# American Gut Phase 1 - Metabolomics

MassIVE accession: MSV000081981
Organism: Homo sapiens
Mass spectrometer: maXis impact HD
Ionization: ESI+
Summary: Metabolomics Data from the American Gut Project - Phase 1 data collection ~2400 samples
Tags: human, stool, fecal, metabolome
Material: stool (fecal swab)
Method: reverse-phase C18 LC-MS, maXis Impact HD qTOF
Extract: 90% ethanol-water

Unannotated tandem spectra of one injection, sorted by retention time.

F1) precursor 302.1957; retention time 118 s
84.0788, 20 / 86.0939, 26 / 97.0605, 10 / 102.0894, 19 / 116.0563, 10 / 118.0843, 10 / 139.0455, 8 / 150.1273, 9 / 152.0660, 9 / 159.1052, 13 / 177.0393, 10 / 185.1633, 17 / 186.1640, 8 / 187.1066, 13 / 193.0356, 9 / 203.1304, 8 / 212.0970, 15 / 213.1162, 8 / 213.1580, 34 / 240.0291, 14 / 261.0429, 10 / 302.1925, 100

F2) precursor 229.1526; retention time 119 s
86.0952, 55 / 87.0964, 6 / 95.0119, 5 / 115.1133, 10 / 116.0680, 100 / 117.0757, 6 / 117.0906, 8 / 118.0823, 4 / 123.0403, 4 / 128.9503, 8 / 132.1031, 5 / 133.0580, 5 / 168.1020, 6 / 169.0350, 7 / 179.0718, 4 / 185.1587, 4 / 211.1142, 7 / 229.1533, 66

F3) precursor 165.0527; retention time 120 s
81.0659, 3 / 101.0614, 3 / 119.0748, 2 / 123.0399, 15 / 137.0566, 32 / 138.0602, 2 / 140.9990, 3 / 142.9647, 2 / 153.0316, 3 / 165.0528, 100

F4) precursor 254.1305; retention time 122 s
89.0580, 38 / 103.0376, 18 / 121.0839, 8 / 131.0683, 12 / 133.0838, 38 / 147.0631, 6 / 177.1100, 5 / 207.1196, 14 / 239.1465, 100

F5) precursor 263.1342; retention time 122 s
261.1295, 100 / 263.1343, 34

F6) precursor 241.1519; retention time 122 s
86.0980, 7 / 89.0586, 100 / 90.0621, 43 / 91.0635, 5 / 133.0821, 63 / 134.0871, 43 / 135.0900, 4 / 151.0949, 4 / 152.1002, 5 / 153.1011, 6 / 175.0875, 4 / 178.1141, 14 / 187.0238, 4 / 196.1227, 16 / 213.0232, 5 / 218.0789, 6 / 224.0931, 5 / 238.8667, 4 / 239.1493, 18 / 241.1481, 16

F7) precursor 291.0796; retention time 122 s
130.0713, 7 / 133.0130, 7 / 145.0136, 6 / 159.0303, 9 / 165.0551, 6 / 177.0340, 6 / 189.1210, 7 / 192.9771, 7 / 210.9836, 6 / 215.1058, 7 / 223.0445, 6 / 225.1068, 7 / 227.1970, 10 / 231.0805, 12 / 239.0848, 8 / 244.0700, 7 / 247.1084, 16 / 265.0950, 6 / 271.0833, 7 / 272.0882, 6 / 289.0880, 100 / 291.0769, 43

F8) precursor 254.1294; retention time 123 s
87.0431, 6 / 89.0581, 38 / 103.0375, 33 / 121.0838, 10 / 131.0676, 12 / 133.0842, 44 / 147.0627, 5 / 151.0934, 6 / 177.1098, 8 / 207.1216, 24 / 235.1155, 9 / 239.1479, 100

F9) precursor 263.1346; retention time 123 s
261.1284, 100 / 263.1339, 30

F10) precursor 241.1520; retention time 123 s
75.0676, 8 / 87.0463, 10 / 89.0581, 100 / 90.0594, 40 / 91.0630, 22 / 108.0723, 10 / 133.0836, 27 / 134.0886, 95 / 135.0896, 14 / 145.0903, 7 / 152.0992, 6 / 174.0915, 6 / 177.1105, 21 / 178.1136, 22 / 179.1107, 8 / 194.1394, 11 / 196.1227, 6 / 222.1416, 15 / 223.1462, 6 / 239.0530, 7 / 239.1472, 19 / 241.1523, 14

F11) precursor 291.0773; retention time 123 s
84.0411, 6 / 86.0972, 6 / 107.0472, 5 / 107.9652, 5 / 133.0201, 6 / 139.0346, 6 / 142.0880, 5 / 159.0339, 4 / 160.0730, 6 / 175.1159, 6 / 177.0020, 5 / 203.0576, 5 / 209.9287, 5 / 222.0152, 6 / 232.0944, 5 / 233.0850, 5 / 245.1099, 5 / 289.0866, 100 / 291.0777, 94

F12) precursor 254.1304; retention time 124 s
87.0422, 4 / 89.0580, 32 / 103.0373, 27 / 121.0840, 16 / 131.0692, 12 / 133.0844, 43 / 147.0638, 5 / 151.0950, 4 / 177.1105, 9 / 207.1202, 21 / 235.1168, 5 / 239.1469, 100

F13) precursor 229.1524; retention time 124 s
86.0947, 46 / 87.0991, 4 / 116.0686, 100 / 117.0705, 9 / 128.0555, 5 / 136.0809, 4 / 139.0491, 7 / 146.9605, 4 / 183.0703, 9 / 211.0977, 4 / 229.1540, 62

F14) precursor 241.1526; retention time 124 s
89.0580, 100 / 90.0610, 62 / 91.0636, 5 / 110.0727, 8 / 133.0853, 25 / 134.0860, 47 / 135.0903, 13 / 150.0527, 4 / 151.0952, 12 / 162.0895, 5 / 177.1101, 4 / 178.1127, 22 / 195.1146, 8 / 196.1214, 16 / 201.8939, 4 / 211.9184, 5 / 211.9464, 4 / 217.0130, 5 / 239.1483, 18 / 241.1542, 9

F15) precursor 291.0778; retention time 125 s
85.0624, 4 / 85.0786, 5 / 117.9338, 4 / 129.9770, 7 / 132.0983, 4 / 136.0720, 4 / 146.0563, 5 / 159.0732, 5 / 189.0443, 5 / 207.0602, 5 / 211.0734, 4 / 214.0805, 4 / 233.0975, 5 / 246.0516, 5 / 274.1535, 5 / 288.2893, 5 / 288.6860, 5 / 289.0871, 100 / 291.0816, 42

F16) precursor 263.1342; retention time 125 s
144.0750, 5 / 261.1282, 100 / 263.1349, 45

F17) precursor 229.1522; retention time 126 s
86.0955, 43 / 113.9632, 4 / 116.0691, 100 / 117.0681, 8 / 145.9382, 4 / 165.0521, 7 / 181.9457, 7 / 193.0417, 4 / 210.0773, 5 / 229.1534, 94

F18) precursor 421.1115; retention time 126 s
82.0524, 9 / 138.0886, 9 / 151.0205, 10 / 157.0992, 11 / 178.1683, 8 / 181.1193, 7 / 212.0615, 8 / 215.0877, 7 / 246.0918, 7 / 261.1333, 9 / 269.9934, 11 / 298.9667, 8 / 305.0061, 10 / 323.1747, 7 / 327.1397, 8 / 337.0418, 9 / 341.1121, 8 / 386.6905, 7 / 413.8450, 9 / 419.0365, 8 / 419.2065, 9 / 421.1106, 100

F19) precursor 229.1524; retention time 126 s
86.0954, 18 / 95.0580, 4 / 116.0690, 100 / 186.9533, 4 / 196.1070, 4 / 211.1113, 4 / 229.1522, 92

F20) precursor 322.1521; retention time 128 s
303.1396, 100 / 304.1471, 9 / 322.1527, 30

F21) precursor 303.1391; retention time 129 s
85.0280, 7 / 86.0997, 12 / 96.0434, 7 / 120.0485, 10 / 158.0665, 10 / 160.0612, 10 / 162.0993, 7 / 172.0801, 9 / 178.9479, 7 / 184.0599, 8 / 199.1720, 9 / 205.0242, 8 / 214.0838, 8 / 214.8983, 9 / 236.0396, 11 / 264.0995, 9 / 264.8995, 7 / 283.0823, 7 / 286.0238, 7 / 301.1709, 10 / 301.2204, 7 / 303.1403, 100

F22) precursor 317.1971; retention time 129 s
87.0422, 100 / 88.0463, 5 / 89.0579, 8 / 113.0598, 5 / 131.0712, 5 / 133.0820, 4 / 175.0943, 89 / 220.1253, 5 / 245.1355, 6 / 263.1485, 83 / 264.1515, 11 / 280.1788, 6 / 281.1597, 14 / 315.0828, 5

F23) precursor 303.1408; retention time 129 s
116.0695, 5 / 144.1000, 4 / 145.0975, 5 / 156.0485, 5 / 168.1120, 4 / 170.0990, 5 / 171.0909, 4 / 181.0700, 5 / 181.1662, 5 / 206.0988, 5 / 226.0376, 6 / 227.1773, 5 / 232.1414, 4 / 243.0461, 4 / 247.1102, 5 / 255.0755, 4 / 257.1481, 5 / 267.1128, 7 / 279.0192, 5 / 287.1168, 5 / 297.0289, 8 / 303.1400, 100

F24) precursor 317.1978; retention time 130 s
87.0424, 100 / 88.0467, 10 / 89.0589, 8 / 131.0694, 23 / 157.0820, 7 / 175.0950, 87 / 176.0982, 7 / 263.1460, 73 / 264.1521, 10 / 281.1608, 10 / 303.1431, 6

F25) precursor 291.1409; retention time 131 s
79.0199, 7 / 81.0441, 6 / 122.0597, 5 / 157.0681, 11 / 169.0189, 6 / 174.0589, 7 / 177.1028, 7 / 180.0169, 5 / 182.9986, 9 / 202.1227, 4 / 219.0701, 6 / 220.0295, 6 / 246.1813, 5 / 248.1292, 6 / 259.1117, 42 / 260.1175, 7 / 273.0937, 9 / 274.1408, 5 / 289.1204, 6 / 291.1399, 100

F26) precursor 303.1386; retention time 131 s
86.0938, 10 / 98.9666, 4 / 105.0659, 4 / 125.0242, 4 / 129.1055, 6 / 142.0087, 6 / 144.0982, 5 / 154.0642, 7 / 158.1167, 12 / 192.1102, 4 / 199.1761, 4 / 227.1759, 6 / 231.1751, 5 / 242.1337, 5 / 244.0669, 6 / 249.0733, 5 / 250.1611, 7 / 260.0985, 6 / 285.1195, 7 / 285.1842, 4 / 301.0611, 5 / 303.1393, 100

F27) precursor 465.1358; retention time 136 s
159.0791, 6 / 228.0060, 5 / 239.0840, 10 / 253.1552, 4 / 259.0638, 5 / 266.0345, 5 / 274.0659, 4 / 283.1740, 4 / 284.1714, 4 / 285.1090, 5 / 322.1275, 5 / 347.0756, 6 / 351.1648, 5 / 356.1358, 4 / 359.0094, 4 / 373.0397, 5 / 385.1342, 4 / 391.1406, 5 / 421.1317, 4 / 430.0840, 5 / 462.2129, 4 / 465.1402, 100

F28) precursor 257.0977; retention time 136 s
86.0914, 2 / 90.0545, 3 / 119.0465, 2 / 130.0619, 3 / 161.0605, 2 / 164.0722, 2 / 169.1293, 2 / 192.1185, 2 / 196.0943, 2 / 207.0590, 2 / 208.0558, 2 / 212.0584, 3 / 212.1033, 2 / 222.2521, 2 / 227.1426, 2 / 230.2381, 2 / 238.1833, 2 / 239.1544, 4 / 240.1075, 2 / 243.0780, 3 / 251.1573, 2 / 257.0967, 100

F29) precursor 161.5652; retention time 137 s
85.0474, 10 / 95.0197, 14 / 99.0192, 11 / 100.9884, 22 / 110.0485, 12 / 113.0356, 11 / 124.9862, 10 / 126.0429, 100 / 128.0381, 9 / 139.0470, 58 / 140.0571, 12 / 148.0550, 13 / 149.0108, 12 / 149.0655, 8 / 157.0162, 8

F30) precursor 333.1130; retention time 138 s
105.0679, 2 / 143.0713, 2 / 161.0652, 2 / 172.0714, 2 / 177.1029, 1 / 188.1469, 2 / 189.0381, 2 / 192.9738, 2 / 198.2229, 2 / 217.1203, 2 / 225.1351, 1 / 231.1123, 2 / 233.0655, 5 / 235.1487, 2 / 251.0734, 1 / 270.1296, 3 / 271.1956, 2 / 275.1112, 17 / 276.1546, 2 / 283.0270, 2 / 297.0953, 2 / 333.1143, 100

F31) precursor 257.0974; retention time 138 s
92.0778, 7 / 98.0951, 5 / 99.0622, 12 / 125.0198, 5 / 147.0394, 6 / 163.0169, 7 / 166.0714, 12 / 169.0541, 5 / 194.1158, 8 / 210.1071, 8 / 214.1269, 8 / 218.0991, 6 / 235.0396, 9 / 238.0395, 6 / 239.0879, 5 / 239.1449, 5 / 247.1120, 6 / 248.8867, 7 / 249.0993, 9 / 253.1643, 5 / 255.1577, 9 / 257.0939, 100

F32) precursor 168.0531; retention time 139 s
84.9584, 5 / 89.0432, 4 / 100.9899, 3 / 111.0412, 3 / 117.0361, 5 / 120.0238, 5 / 122.1000, 4 / 126.0424, 20 / 133.0271, 6 / 135.0431, 4 / 139.0504, 34 / 140.0484, 5 / 146.0372, 4 / 148.0528, 13 / 149.0201, 3 / 149.0604, 5 / 151.0912, 6 / 155.0470, 3 / 163.0298, 5 / 168.0531, 100

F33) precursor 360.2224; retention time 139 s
87.0436, 100 / 88.0466, 10 / 90.0611, 11 / 117.0877, 12 / 133.0818, 18 / 175.0924, 14 / 177.8670, 13 / 189.0765, 10 / 199.1795, 11 / 210.9845, 11 / 215.1336, 15 / 219.1164, 52 / 221.1154, 12 / 221.1383, 10 / 225.1206, 10 / 228.1756, 10 / 231.0840, 10 / 291.1325, 10 / 307.1720, 74 / 308.1760, 27 / 342.2060, 12 / 358.1284, 12

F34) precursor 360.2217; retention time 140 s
83.0788, 10 / 87.0427, 100 / 88.0453, 15 / 89.0572, 14 / 129.0583, 11 / 131.0670, 35 / 133.0805, 14 / 167.0824, 10 / 177.1110, 11 / 188.0659, 11 / 196.1370, 14 / 197.1253, 11 / 201.1123, 17 / 214.1424, 11 / 219.1230, 79 / 245.1456, 17 / 307.1732, 99 / 308.1773, 15 / 343.2246, 10 / 358.1230, 20 / 358.1690, 11 / 360.2172, 22

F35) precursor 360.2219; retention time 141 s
87.0425, 83 / 89.0624, 21 / 113.0571, 11 / 118.0813, 9 / 131.0685, 62 / 133.0850, 16 / 157.0881, 13 / 175.0939, 42 / 196.0628, 10 / 202.0987, 10 / 219.1199, 89 / 220.1228, 11 / 221.1377, 13 / 227.1098, 12 / 245.1244, 14 / 289.1764, 12 / 307.1766, 100 / 308.1766, 28 / 325.1811, 24 / 341.2071, 14 / 343.1395, 11 / 358.2003, 15

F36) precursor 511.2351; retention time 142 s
121.1019, 2 / 169.1297, 3 / 175.0986, 2 / 193.0417, 2 / 212.9824, 2 / 233.1090, 2 / 243.1116, 2 / 265.0973, 2 / 295.0935, 2 / 304.0019, 3 / 349.1791, 28 / 350.1846, 5 / 351.1953, 2 / 354.2144, 2 / 381.2112, 2 / 389.0574, 3 / 395.0914, 2 / 493.2069, 2 / 502.4099, 2 / 509.1646, 35 / 509.2558, 2 / 511.2338, 100

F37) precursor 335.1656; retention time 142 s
126.0550, 4 / 129.9938, 3 / 139.0365, 3 / 155.0619, 4 / 204.9772, 3 / 214.1313, 3 / 219.1379, 5 / 238.0452, 5 / 243.1417, 5 / 247.1437, 3 / 255.1758, 3 / 256.0716, 5 / 270.0450, 3 / 283.0468, 3 / 303.1368, 65 / 304.1502, 11 / 310.1241, 4 / 316.0929, 3 / 332.8219, 4 / 333.1171, 15 / 333.1799, 6 / 335.1669, 100

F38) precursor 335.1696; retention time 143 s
85.0260, 3 / 116.0703, 8 / 118.0672, 3 / 119.0825, 3 / 147.1767, 3 / 157.0578, 4 / 164.1584, 3 / 195.0748, 3 / 198.0756, 3 / 205.0633, 3 / 223.0370, 4 / 234.1071, 3 / 247.1550, 4 / 253.1106, 3 / 257.1369, 3 / 260.1977, 3 / 289.0393, 4 / 291.1235, 3 / 303.1385, 62 / 304.1463, 8 / 311.0466, 3 / 335.1655, 100

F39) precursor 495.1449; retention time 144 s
89.0575, 3 / 91.0533, 4 / 133.0885, 4 / 136.0737, 5 / 161.0539, 3 / 170.0714, 4 / 183.0779, 3 / 230.1412, 3 / 233.0550, 4 / 235.0916, 4 / 283.1079, 3 / 285.2032, 5 / 292.1002, 4 / 294.0876, 5 / 357.2236, 4 / 375.2011, 15 / 395.2306, 5 / 415.1974, 5 / 471.5023, 4 / 485.7379, 4 / 493.1575, 7 / 495.1460, 100

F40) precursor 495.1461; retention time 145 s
140.0694, 6 / 161.0924, 6 / 180.0958, 7 / 218.1637, 6 / 243.1360, 8 / 249.0984, 6 / 291.0902, 5 / 308.1084, 5 / 312.0177, 5 / 342.1440, 5 / 365.1422, 7 / 369.3556, 5 / 375.1991, 14 / 375.7567, 6 / 376.1864, 5 / 380.1281, 6 / 381.2308, 6 / 385.2011, 10 / 401.1741, 7 / 475.6574, 7 / 476.2033, 6 / 495.1459, 100

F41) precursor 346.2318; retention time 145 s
89.0581, 31 / 133.0842, 36 / 177.1102, 16 / 221.1371, 5 / 327.1996, 100 / 328.2025, 26 / 329.2066, 5 / 344.2270, 8

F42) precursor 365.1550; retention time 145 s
363.1603, 100 / 365.1543, 65

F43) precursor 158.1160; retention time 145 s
97.0601, 13 / 98.0655, 4 / 106.9919, 3 / 117.9378, 5 / 123.0884, 6 / 128.9458, 3 / 129.9455, 4 / 134.9851, 2 / 153.9563, 3 / 158.1159, 100

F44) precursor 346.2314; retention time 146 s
89.0583, 29 / 133.0842, 33 / 177.1101, 16 / 221.1362, 4 / 327.1999, 100 / 328.2032, 27 / 329.2050, 5 / 344.2269, 7

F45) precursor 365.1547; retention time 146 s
305.1564, 9 / 363.1617, 100 / 365.1560, 53

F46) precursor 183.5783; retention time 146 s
84.0829, 10 / 97.9663, 10 / 100.9927, 7 / 113.9595, 8 / 115.9772, 8 / 117.0328, 10 / 118.9978, 7 / 124.9887, 8 / 126.0402, 29 / 139.0525, 64 / 141.9335, 8 / 141.9566, 11 / 143.0002, 8 / 145.0154, 7 / 148.0571, 18 / 159.9650, 6 / 161.0621, 100 / 163.0255, 41 / 171.0285, 6 / 175.0284, 7 / 181.0394, 7 / 181.0865, 5

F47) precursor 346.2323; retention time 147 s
89.0583, 25 / 133.0842, 29 / 177.1102, 14 / 327.1998, 100 / 328.2030, 23 / 329.2046, 4 / 344.2265, 8

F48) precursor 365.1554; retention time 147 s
305.1565, 13 / 363.1612, 100 / 365.1580, 19

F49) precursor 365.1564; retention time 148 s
305.1559, 12 / 363.1616, 100 / 365.1602, 9

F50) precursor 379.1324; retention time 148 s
319.1346, 12 / 377.1391, 100 / 379.1345, 46

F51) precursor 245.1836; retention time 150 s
86.0568, 5 / 86.0947, 100 / 87.0989, 8 / 132.1007, 18 / 171.1449, 5 / 189.1017, 5 / 199.1857, 5 / 213.0652, 5 / 227.0821, 10 / 234.0391, 4 / 245.1843, 49

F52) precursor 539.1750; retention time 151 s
87.0422, 7 / 123.0830, 4 / 125.0012, 4 / 133.0852, 5 / 181.0263, 5 / 190.1522, 4 / 196.0622, 4 / 293.0969, 4 / 329.0501, 4 / 379.1736, 4 / 417.4455, 5 / 419.2214, 14 / 420.2262, 5 / 437.2453, 6 / 441.1576, 4 / 481.2434, 4 / 489.2540, 4 / 495.2729, 4 / 523.2578, 7 / 536.2361, 5 / 537.2985, 4 / 539.1751, 100

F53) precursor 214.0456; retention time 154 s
88.0282, 7 / 90.9044, 9 / 95.0855, 7 / 116.9581, 8 / 138.0291, 16 / 147.0332, 10 / 150.9708, 8 / 154.1249, 10 / 168.0472, 11 / 179.0014, 13 / 182.0575, 21 / 189.0444, 7 / 190.1299, 11 / 191.0606, 8 / 195.0961, 8 / 198.9672, 8 / 204.0267, 7 / 205.0057, 11 / 208.0205, 7 / 209.0047, 11 / 210.0131, 9 / 214.0444, 100

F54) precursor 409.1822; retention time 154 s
349.1802, 5 / 407.1873, 100 / 409.1836, 87

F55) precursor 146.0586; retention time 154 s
118.0629, 7 / 128.0475, 51 / 135.9199, 3 / 146.0587, 100

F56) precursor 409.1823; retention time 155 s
349.1808, 9 / 407.1877, 100 / 409.1834, 21

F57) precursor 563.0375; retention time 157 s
179.0471, 5 / 293.0119, 100 / 294.0131, 20 / 295.0116, 10 / 481.2626, 26 / 482.2678, 11

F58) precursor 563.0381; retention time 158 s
133.0832, 4 / 156.0135, 10 / 234.1851, 4 / 236.1262, 6 / 243.1080, 5 / 271.0272, 7 / 293.0133, 100 / 294.0156, 21 / 295.0068, 15 / 311.0142, 5 / 358.1313, 4 / 374.2922, 4 / 417.1846, 5 / 432.1655, 5 / 441.0992, 4 / 481.2645, 37 / 482.2675, 7 / 549.2633, 8

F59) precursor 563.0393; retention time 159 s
135.0172, 25 / 160.0627, 10 / 200.1399, 10 / 221.0175, 9 / 231.1110, 9 / 247.1127, 11 / 293.0104, 100 / 293.9833, 11 / 294.0226, 14 / 295.0129, 9 / 377.1978, 10 / 383.0845, 9 / 402.0858, 9 / 416.2531, 13 / 443.1273, 9 / 481.2629, 31 / 487.1383, 9 / 539.7335, 9 / 546.2373, 9 / 549.2642, 39 / 560.2755, 11 / 561.2806, 13

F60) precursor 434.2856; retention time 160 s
89.0582, 28 / 133.0841, 34 / 177.1104, 20 / 221.1363, 7 / 415.2528, 100 / 416.2562, 23 / 417.2579, 5 / 432.2795, 34

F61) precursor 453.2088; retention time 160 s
451.2148, 99 / 453.2090, 100

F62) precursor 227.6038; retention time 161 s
79.1062, 5 / 89.0610, 7 / 126.0394, 7 / 139.0483, 20 / 143.0018, 5 / 145.0164, 7 / 148.0552, 7 / 161.0630, 38 / 162.0920, 6 / 163.0267, 19 / 174.0649, 7 / 180.1032, 10 / 181.0371, 6 / 183.0773, 27 / 189.0418, 22 / 190.0818, 4 / 195.1532, 6 / 196.0831, 4 / 205.0898, 100 / 207.0498, 32 / 208.0947, 11

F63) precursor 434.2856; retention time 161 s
89.0583, 27 / 133.0842, 32 / 177.1104, 18 / 221.1363, 6 / 415.2533, 100 / 416.2562, 26 / 417.2591, 5 / 432.2796, 37
